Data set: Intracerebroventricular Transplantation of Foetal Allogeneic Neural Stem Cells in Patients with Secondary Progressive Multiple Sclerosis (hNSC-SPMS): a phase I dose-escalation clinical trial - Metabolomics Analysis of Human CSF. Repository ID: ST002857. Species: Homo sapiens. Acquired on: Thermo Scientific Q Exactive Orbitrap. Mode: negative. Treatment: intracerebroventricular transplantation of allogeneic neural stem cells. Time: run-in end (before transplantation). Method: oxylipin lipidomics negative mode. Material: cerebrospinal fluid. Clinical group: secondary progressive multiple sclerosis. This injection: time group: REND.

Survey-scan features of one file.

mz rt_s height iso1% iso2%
223.3747 309 2.9e4 - -
415.1468 309 2.5e4 - -
239.4443 309 2.0e4 - -
165.2606 309 2.0e4 - -
333.1380 309 8.1e4 19 -
583.2564 310 1.1e5 38 -
605.2387 310 2.1e4 - -
613.0753 310 4.5e4 48 42
434.3042 310 1.9e4 - -
553.0365 311 2.0e4 - -
357.0140 312 2.1e5 29 -
431.1232 312 4.3e4 30 -
573.0906 312 2.3e4 43 -
523.0621 312 2.4e5 40 29
597.0811 312 1.6e5 48 34
271.2280 312 8.7e4 19 -
643.0864 312 4.8e4 49 34
433.0113 312 3.8e4 - -
477.3697 312 2.4e4 - -
633.0574 312 2.2e4 - -
451.0227 312 1.9e4 - -
443.3014 312 1.9e4 - -
559.0388 312 3.7e4 42 55
569.0673 312 2.4e4 - -
355.2856 312 2.1e4 - -
141.0658 313 2.9e4 - -
733.1372 314 7.3e4 57 53
531.3174 314 5.3e4 31 -
723.1080 314 1.9e4 63 70
387.0610 314 2.1e5 30 16
351.2212 314 1.0e5 17 -
363.2213 315 7.1e4 17 -
573.0905 316 4.6e4 - -
475.3642 316 4.0e4 - -
685.4175 316 2.1e4 - -
316.9480 316 4.5e4 - -
657.1599 317 5.3e4 - -
120.0554 317 4.9e4 - -
211.0456 317 2.9e5 - -
150.9877 317 1.5e5 - -
167.0191 317 1.4e5 - -
242.0387 317 9.3e4 - -
156.9798 317 7.8e4 - -
598.1301 317 6.9e4 - -
239.4488 318 2.1e5 - -
239.6705 318 1.5e5 - -
225.3760 318 1.1e5 - -
639.1819 318 1.0e5 - -
659.0276 318 8.6e4 - -
297.5801 318 8.1e4 - -
210.0660 318 7.9e4 - -
301.0409 318 1.6e5 - -
221.0486 318 1.4e5 - -
287.0622 318 1.3e5 - -
269.0339 318 1.1e5 - -
387.0970 318 7.6e4 - -
169.0334 318 5.4e4 - -
286.0650 318 1.9e5 - -
136.0466 318 1.7e5 - -
282.9946 318 1.3e5 - -
133.0677 318 9.8e4 - -
129.0544 318 8.0e4 - -
143.0701 318 5.4e4 - -
226.9866 319 1.3e5 - -
118.9611 319 7.9e4 - -
243.0351 319 7.4e4 - -
607.4696 319 6.9e4 - -
313.6549 319 2.9e5 - -
591.0841 319 2.0e5 54 -
553.1095 319 1.4e5 43 -
164.8180 319 1.3e5 - -
165.2604 319 1.3e5 - -
475.3635 319 8.6e4 - -
643.1404 319 8.3e4 - -
509.0640 319 2.6e5 36 30
590.0865 319 2.3e5 - -
391.0190 319 2.2e5 - -
312.4978 319 2.0e5 - -
599.1137 319 1.4e5 - -
449.3117 319 1.3e5 - -
223.6767 319 1.2e5 - -
395.2467 319 1.2e5 - -
531.0463 319 1.2e5 - -
467.0535 319 1.0e5 - -
377.0034 319 9.7e4 - -
729.1785 319 7.5e4 - -
378.2757 319 7.0e4 - -
569.0861 319 5.6e4 - -
120.0554 319 5.5e4 - -
158.9774 319 4.6e4 - -
159.9778 319 3.7e4 - -
657.1581 320 6.9e4 - -
432.0324 320 5.4e4 - -
403.0916 320 3.5e4 - -
171.0265 320 6.3e4 - -
223.1218 320 5.9e4 - -
567.0884 320 2.2e5 38 -
238.9580 320 4.4e4 - -
137.0708 320 4.1e4 - -
596.1023 320 3.8e4 - -
154.0862 320 3.8e4 - -
433.1027 320 2.9e4 - -
167.0816 320 2.5e4 - -
433.0111 321 1.0e5 - -
649.0885 321 5.6e4 - -
451.0225 321 5.2e4 - -
517.0304 321 4.6e4 - -
187.0968 321 4.3e4 - -
437.0793 321 4.2e4 - -
241.2166 321 3.7e4 - -
121.0282 321 3.6e4 - -
164.8204 321 3.4e4 - -
527.0559 321 3.0e4 - -
381.3372 321 2.7e4 - -
102.9554 321 2.6e4 - -
125.0707 321 2.6e4 - -
171.0190 321 2.0e4 - -
730.1789 321 4.1e4 - -
483.2992 321 3.0e4 - -
203.0594 321 2.2e4 - -
345.0322 321 2.1e4 - -
300.0252 322 2.0e5 - -
301.0230 322 1.6e5 - -
171.1017 322 4.8e4 - -
299.2586 322 4.6e4 - -
731.0671 322 3.9e4 - -
557.0592 322 3.8e4 39 -
125.0343 322 3.5e4 - -
156.8938 322 3.4e4 - -
431.1231 322 2.8e4 - -
133.0395 322 2.8e4 - -
173.1174 322 2.6e4 - -
181.0974 322 2.5e4 - -
393.1719 322 2.5e4 - -
148.0505 322 2.4e4 - -
157.0972 322 2.3e4 - -
164.8945 322 2.1e4 - -
124.0391 322 1.9e4 - -
327.1804 322 1.9e4 - -
431.0325 322 1.5e5 - -
248.9600 322 6.2e4 - -
162.8924 322 4.2e4 - -
312.2549 322 2.5e4 - -
105.0444 322 2.0e4 - -
239.1601 322 2.0e4 - -
658.1583 322 2.4e4 51 -
600.1142 323 2.2e4 - -
509.0641 324 1.9e5 37 -
391.0193 324 9.7e4 24 28
589.0868 324 9.6e4 - -
531.0462 324 9.6e4 43 23
553.1091 324 6.4e4 49 31
433.0662 324 5.0e4 39 -
535.0979 324 3.8e4 48 45
437.0248 324 3.7e4 - -
735.0353 324 3.6e4 65 43
318.9798 324 3.1e4 - -
576.9970 324 2.4e4 - -
683.0926 324 2.0e4 - -
616.1047 324 2.0e4 - -
667.0480 324 2.3e5 55 41
418.9580 324 1.5e5 33 22
713.0532 324 8.8e4 69 32
759.0431 324 7.5e4 48 37
689.0924 324 7.0e4 50 39
527.0204 324 3.5e4 38 -
662.0554 324 3.3e4 60 -
689.0306 324 3.2e4 38 -
703.0245 324 2.1e4 - -
490.9974 324 2.0e4 - -
512.0620 324 2.0e4 - -
361.0269 324 1.9e4 - -
439.2832 326 4.0e4 23 32
471.3803 326 3.0e4 - -
271.2279 326 1.1e5 19 -
649.0887 326 8.0e4 47 70
451.0225 326 7.5e4 37 25
591.0496 326 3.4e4 37 33
569.0671 326 1.9e4 41 -
595.1014 327 1.5e5 48 35
433.0110 327 1.0e5 35 20
493.0695 327 7.7e4 40 21
773.0946 327 1.8e4 76 62
537.1137 327 1.9e4 50 -
447.0641 328 2.8e5 36 22
505.0510 328 3.4e4 46 -
659.4012 328 3.1e4 46 -
369.3008 328 2.8e4 - -
573.0898 328 2.7e4 33 53
227.2012 328 1.1e5 17 -
295.1892 328 4.9e4 - -
641.1070 329 3.1e4 - -
707.0767 329 2.2e5 61 80
581.0490 329 2.2e5 54 35
490.9973 329 1.2e5 40 27
739.0876 329 8.9e4 57 43
717.1051 329 6.5e4 57 -
649.0354 329 5.9e4 48 30
734.0955 329 5.4e4 61 36
307.0470 329 3.5e4 - -
755.1325 329 2.7e4 64 52
721.1287 330 1.2e5 65 86
233.0279 330 3.3e4 - -
159.0084 330 3.2e4 - -
489.2777 330 2.6e4 - -
568.3620 330 7.6e4 27 -
433.3322 330 4.5e4 23 -
685.4175 330 2.1e4 50 -
691.4278 331 4.3e4 32 -
153.0659 331 2.0e4 - -
327.2329 331 8.5e4 24 -
659.0269 332 6.9e4 60 47
731.0667 332 5.4e4 69 52
643.0862 332 4.6e4 39 -
255.2328 332 2.6e5 - -
299.2591 332 1.3e5 16 -
323.2204 332 4.5e4 - -
116.9195 332 3.3e4 - -
379.2684 332 3.3e4 - -
585.5101 332 3.0e4 - -
358.0135 332 2.5e4 - -
443.3014 332 2.5e4 - -
585.3645 332 2.3e4 - -
241.1807 332 2.1e4 - -
473.1596 332 2.0e4 - -
297.2436 333 8.2e4 25 -
432.0325 333 4.3e4 - -
223.3750 333 3.4e4 - -
655.0687 333 3.3e4 53 -
433.0297 333 2.6e4 - -
239.4446 333 2.4e4 - -
717.4438 333 2.4e4 - -
352.2858 333 2.2e4 - -
613.0759 333 1.9e5 48 38
649.0538 333 4.7e4 51 67
659.0813 333 2.6e4 - -
343.0526 333 2.2e4 - -
222.6840 333 2.0e4 - -
302.0225 333 2.9e4 - -
739.0875 334 1.6e5 48 36
785.0925 334 7.7e4 54 41
387.0974 334 7.2e4 31 -
755.1331 334 4.7e4 61 39
740.1215 334 2.8e4 - -
627.0558 334 2.4e4 53 -
742.1169 334 1.9e4 - -
490.9963 334 2.2e5 38 29
761.1325 334 2.0e5 64 45
557.0595 334 1.2e5 51 68
734.0960 334 1.1e5 66 47
649.0357 334 7.0e4 48 -
723.1275 334 5.9e4 74 -
722.1300 334 4.7e4 - -
657.0470 334 4.6e4 - -
775.1473 334 4.4e4 69 48
641.1071 334 3.5e4 56 34
759.1141 334 3.1e4 - -
457.3172 335 7.7e4 32 -
163.0605 335 5.1e4 - -
658.0482 335 3.2e4 60 -
748.1454 335 2.2e4 68 51
238.6725 335 1.9e4 - -
240.0636 335 7.5e4 - -
511.2336 335 6.2e4 - -
611.1148 335 5.3e4 46 28
473.3061 335 5.2e4 - -
474.3094 335 2.8e4 - -
775.1838 335 2.8e4 64 46
525.0786 335 2.4e4 - -
115.9194 336 2.3e5 - -
112.9842 336 2.3e5 - -
103.0385 336 7.4e4 - -
242.1758 336 4.1e4 - -
493.0692 336 1.7e5 39 30
375.0244 336 1.2e5 25 18
537.1138 336 1.2e5 49 31
509.0098 336 8.6e4 - -
463.2339 336 5.3e4 31 -
573.0905 336 4.3e4 - -
199.1333 336 3.5e4 - -
474.1913 336 3.3e4 - -
185.1175 336 3.2e4 - -
418.9585 336 3.1e4 - -
257.1757 336 3.1e4 - -
421.0298 336 2.9e4 - -
519.1032 336 2.8e4 - -
284.2676 336 2.6e4 - -
515.0515 336 2.6e4 - -
575.0881 336 2.3e4 - -
538.1854 336 2.2e4 - -
511.0069 336 2.1e4 - -
407.2650 336 5.0e4 - -
429.1949 336 4.8e4 - -
345.0321 336 2.7e4 - -
383.1021 336 2.6e4 - -
583.1186 336 2.5e4 - -
728.0848 336 2.5e4 - -
572.0850 336 2.0e4 - -
165.0657 336 1.8e4 - -
504.1515 337 4.8e4 - -
141.0658 337 3.1e4 - -
100.9322 337 2.3e5 - -
303.2329 337 7.5e4 - -
269.2122 337 7.4e4 - -
377.2728 337 2.9e5 - -
283.2642 337 2.4e5 - -
191.0189 337 8.2e4 - -
321.2045 337 7.7e4 - -
524.1096 338 2.9e5 51 -
633.0568 338 2.3e5 35 -
639.1270 338 2.1e5 - -
537.1332 338 2.0e5 47 -
393.0701 338 1.8e5 - -
115.4046 338 1.7e5 - -
281.0157 338 1.6e5 - -
120.8254 338 1.2e5 - -
460.8460 338 1.1e5 - -
653.0891 338 8.9e4 - -
560.1486 338 8.5e4 - -
363.0434 338 7.4e4 - -
319.0338 338 6.6e4 - -
575.1083 338 6.2e4 - -
120.9416 338 6.0e4 - -
120.9595 338 5.0e4 - -
282.9948 338 2.8e5 - -
461.3907 338 1.9e5 - -
549.1306 338 1.7e5 - -
431.1230 338 1.7e5 41 -
579.1794 338 1.2e5 - -
375.0589 338 1.0e5 - -
208.9756 338 9.5e4 - -
301.0052 338 9.0e4 - -
241.2169 338 7.1e4 - -
283.9940 338 6.1e4 - -
284.9917 338 6.0e4 - -
339.0023 338 2.9e5 - -
473.2810 338 2.4e5 - -
566.1632 338 2.0e5 45 -
460.8350 338 1.7e5 - -
529.1037 338 1.4e5 - -
355.0327 338 1.1e5 - -
550.1305 338 1.0e5 - -
357.0133 338 9.7e4 - -
103.0385 338 8.9e4 - -
643.0853 338 7.6e4 - -
449.0639 338 7.1e4 - -
121.0575 338 4.1e4 - -
526.1066 339 5.5e4 - -
505.9459 339 1.2e5 - -
509.3150 339 2.0e5 - -
525.0773 339 7.7e4 - -
491.0904 339 7.7e4 - -
477.0732 339 6.0e4 - -
377.0035 339 4.6e4 - -
449.0442 340 1.3e5 - -
495.0482 340 6.3e4 - -
195.0142 340 4.9e4 - -
171.1016 340 2.1e4 - -
725.0864 341 1.7e5 66 78
372.0524 341 6.0e4 - -
164.8180 341 1.4e5 - -
367.2642 341 6.0e4 - -
490.9978 341 5.0e4 - -
489.2779 341 4.8e4 - -
418.9592 341 4.5e4 - -
734.0958 341 4.4e4 - -
359.0838 341 2.4e5 - -
433.1027 341 2.3e5 - -
315.0574 341 2.1e5 18 -
136.0466 341 1.4e5 - -
509.0093 341 1.2e5 39 -
707.0762 341 1.2e5 58 92
167.0191 341 1.2e5 - -
672.1487 341 1.1e5 - -
581.0497 341 1.1e5 - -
285.0648 341 1.1e5 - -
210.0657 341 1.1e5 - -
137.0439 341 9.3e4 - -
164.8209 341 8.9e4 - -
312.5070 341 8.1e4 - -
241.0387 341 6.9e4 - -
582.0491 341 6.7e4 50 -
435.0987 341 5.3e4 - -
283.0858 341 5.2e4 - -
713.2016 341 5.1e4 - -
312.1720 341 5.0e4 - -
150.9877 341 4.1e4 - -
115.0387 341 3.4e4 - -
101.9323 341 3.1e4 - -
269.2125 341 3.0e4 - -
160.8918 341 2.7e4 - -
300.0429 342 1.7e5 - -
313.6536 342 1.6e5 - -
165.2603 342 1.5e5 - -
211.0458 342 1.1e5 - -
301.0409 342 6.9e4 - -
243.0531 342 6.7e4 - -
133.0678 342 6.4e4 - -
169.0336 342 5.6e4 - -
222.6798 342 4.9e4 - -
